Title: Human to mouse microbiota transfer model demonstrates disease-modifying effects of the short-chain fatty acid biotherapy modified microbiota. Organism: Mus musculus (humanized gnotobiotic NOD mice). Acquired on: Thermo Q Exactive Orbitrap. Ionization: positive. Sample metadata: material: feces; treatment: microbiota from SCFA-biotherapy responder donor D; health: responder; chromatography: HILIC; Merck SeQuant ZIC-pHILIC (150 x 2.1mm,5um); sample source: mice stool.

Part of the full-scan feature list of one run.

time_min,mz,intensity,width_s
12.59,199.0712,1.1e6,9
12.60,407.1663,2.6e6,14
12.60,246.0374,2.5e6,17
12.60,383.1541,2.3e6,22
12.60,241.1179,1.6e6,31
12.60,370.1726,1.2e6,23
12.60,333.0790,1.1e6,15
12.60,316.1011,1.1e6,36
12.62,116.0595,4.9e6,14
12.62,362.1755,3.1e6,27
12.62,229.1187,1.9e6,6
12.62,381.1650,1.1e6,44
12.63,116.0639,5.3e6,12
12.63,327.1163,5.2e6,26
12.63,106.9717,1.3e6,18
12.63,379.1714,1.3e6,31
12.63,247.1655,1.2e6,26
12.65,116.0819,4.6e6,8
12.65,200.0275,3.8e6,14
12.65,306.0811,1.8e6,13
12.65,494.2633,1.3e6,24
12.66,200.1763,4.8e6,22
12.66,176.1285,3.8e6,13
12.66,116.0376,2.7e6,12
12.66,294.1188,1.8e6,34
12.66,427.2446,1.8e6,14
12.66,265.9993,1.6e6,12
12.66,149.0875,1.2e6,11
12.68,322.1880,5.3e6,15
12.68,268.0928,5.0e6,27
12.68,240.1345,4.3e6,22
12.68,219.1343,4.0e6,24
12.68,229.1550,3.7e6,15
12.68,289.1394,3.1e6,25
12.68,318.2027,1.6e6,17
12.68,295.1273,1.5e6,22
12.68,387.1763,1.1e6,27
12.69,273.1446,4.7e6,18
12.69,231.1343,3.9e6,12
12.69,117.0681,3.2e6,14
12.69,236.1133,2.0e6,23
12.69,380.1816,1.8e6,19
12.69,172.0720,1.6e6,21
12.69,390.1876,1.6e6,12
12.69,340.1872,1.6e6,18
12.69,217.1551,1.2e6,14
12.71,284.0996,4.6e6,15
12.71,327.1580,2.2e6,16
12.71,194.1181,1.6e6,21
12.71,294.1816,1.4e6,22
12.71,421.1629,1.4e6,9
12.71,168.5928,1.1e6,12
12.72,214.1189,2.4e6,21
12.72,160.0349,1.6e6,13
12.74,116.0866,2.2e6,5
12.74,357.1411,2.2e6,31
12.74,166.0727,1.3e6,14
12.75,375.1396,3.2e6,19
12.75,230.1029,2.1e6,34
12.75,175.0605,1.1e6,10
12.77,286.1273,5.0e6,22
12.77,292.1032,4.5e6,17
12.77,180.0870,3.5e6,15
12.77,189.0876,2.6e6,29
12.77,337.1622,2.5e6,21
12.77,473.2844,2.3e6,29
12.77,228.0982,2.1e6,27
12.77,375.1762,1.3e6,19
12.77,427.1837,1.3e6,16
12.77,240.0224,1.2e6,22
12.78,245.0637,4.8e6,33
12.78,124.0394,4.7e6,17
12.78,299.1361,3.4e6,17
12.78,245.1136,2.6e6,41
12.78,274.9107,2.4e6,62
12.78,437.1273,2.1e6,21
12.78,259.0926,1.9e6,32
12.78,242.1137,1.9e6,26
12.78,233.1135,1.7e6,34
12.78,410.1656,1.4e6,24
12.78,218.0405,1.4e6,24
12.78,455.0215,1.3e6,52
12.78,398.1563,1.2e6,13
12.80,210.1128,3.0e6,23
12.80,411.2243,2.4e6,16
12.80,143.0818,2.2e6,18
12.80,240.1078,2.1e6,24
12.80,186.1130,1.3e6,16
12.80,344.1337,1.2e6,12
12.81,365.1741,3.2e6,10
12.81,397.1224,1.9e6,29
12.81,318.9003,1.6e6,64
12.81,366.1770,1.4e6,17
12.83,257.0858,2.8e6,17
12.83,413.0737,1.1e6,9
12.84,215.0531,2.8e6,19
12.84,255.1458,1.2e6,23
12.86,292.1392,3.3e6,35
12.86,256.1181,1.9e6,16
12.86,223.0817,1.5e6,18
